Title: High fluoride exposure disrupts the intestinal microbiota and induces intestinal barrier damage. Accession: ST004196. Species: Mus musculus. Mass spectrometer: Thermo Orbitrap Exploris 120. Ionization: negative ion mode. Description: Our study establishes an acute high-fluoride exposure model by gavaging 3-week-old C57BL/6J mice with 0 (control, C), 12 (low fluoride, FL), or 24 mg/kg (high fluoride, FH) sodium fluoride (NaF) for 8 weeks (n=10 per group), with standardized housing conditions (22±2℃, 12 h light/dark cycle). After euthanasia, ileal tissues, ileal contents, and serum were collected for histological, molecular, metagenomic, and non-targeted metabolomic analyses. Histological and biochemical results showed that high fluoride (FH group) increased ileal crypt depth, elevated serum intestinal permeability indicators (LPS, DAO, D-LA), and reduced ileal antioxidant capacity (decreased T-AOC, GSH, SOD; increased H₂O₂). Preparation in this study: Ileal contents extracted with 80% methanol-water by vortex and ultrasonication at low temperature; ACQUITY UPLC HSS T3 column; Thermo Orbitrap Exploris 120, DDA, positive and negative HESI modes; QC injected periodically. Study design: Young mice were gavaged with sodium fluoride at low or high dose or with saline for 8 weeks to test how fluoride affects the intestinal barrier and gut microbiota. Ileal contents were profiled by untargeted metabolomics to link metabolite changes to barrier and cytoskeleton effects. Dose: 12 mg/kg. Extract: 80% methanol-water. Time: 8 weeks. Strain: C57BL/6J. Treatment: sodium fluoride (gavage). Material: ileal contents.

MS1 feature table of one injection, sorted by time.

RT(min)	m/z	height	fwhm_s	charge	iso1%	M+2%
1.06	204.087	3.4e5	5	-	-	-
1.06	341.011	1.2e6	3	1	12	9
1.06	494.163	1.1e6	2	1	22	-
1.06	248.023	1.1e6	7	-	-	-
1.06	315.980	6.0e5	12	-	-	-
1.06	231.135	5.8e5	2	-	-	-
1.06	393.096	5.0e5	3	-	-	-
1.06	239.059	4.9e5	3	-	-	-
1.06	433.193	4.1e5	2	-	-	-
1.06	223.028	3.7e5	4	-	-	-
1.06	200.972	3.7e5	2	-	-	-
1.06	358.161	3.6e5	2	-	-	-
1.06	335.091	3.4e5	2	-	-	-
1.07	447.163	1.0e6	2	1	21	-
1.07	99.009	8.2e5	3	-	-	-
1.07	426.064	8.0e5	4	1	15	-
1.07	432.119	4.0e5	3	1	33	-
1.07	147.030	3.7e5	3	-	-	-
1.07	254.070	2.4e6	4	1	16	6
1.07	312.094	1.8e6	2	1	10	-
1.07	489.137	1.7e6	2	1	23	-
1.07	358.125	1.3e6	2	1	15	-
1.07	217.119	1.0e6	2	-	-	-
1.07	173.093	7.9e5	3	-	-	-
1.07	497.108	5.7e5	2	1	27	-
1.07	334.076	5.6e5	3	1	18	-
1.07	382.100	5.0e5	2	-	-	-
1.07	582.197	4.4e5	2	1	36	-
1.07	601.161	4.0e5	3	1	22	-
1.08	364.056	2.8e6	3	1	13	4
1.08	569.162	1.7e6	2	1	28	36
1.08	631.152	6.2e5	2	-	-	-
1.08	502.168	5.6e5	2	-	-	-
1.08	356.120	5.2e5	3	-	-	-
1.08	218.067	4.6e5	3	-	-	-
1.08	380.033	4.1e5	2	-	-	-
1.08	391.103	3.9e5	2	-	-	-
1.08	397.147	2.2e6	2	1	17	-
1.08	329.084	7.3e5	3	-	-	-
1.08	195.992	3.3e5	14	-	-	-
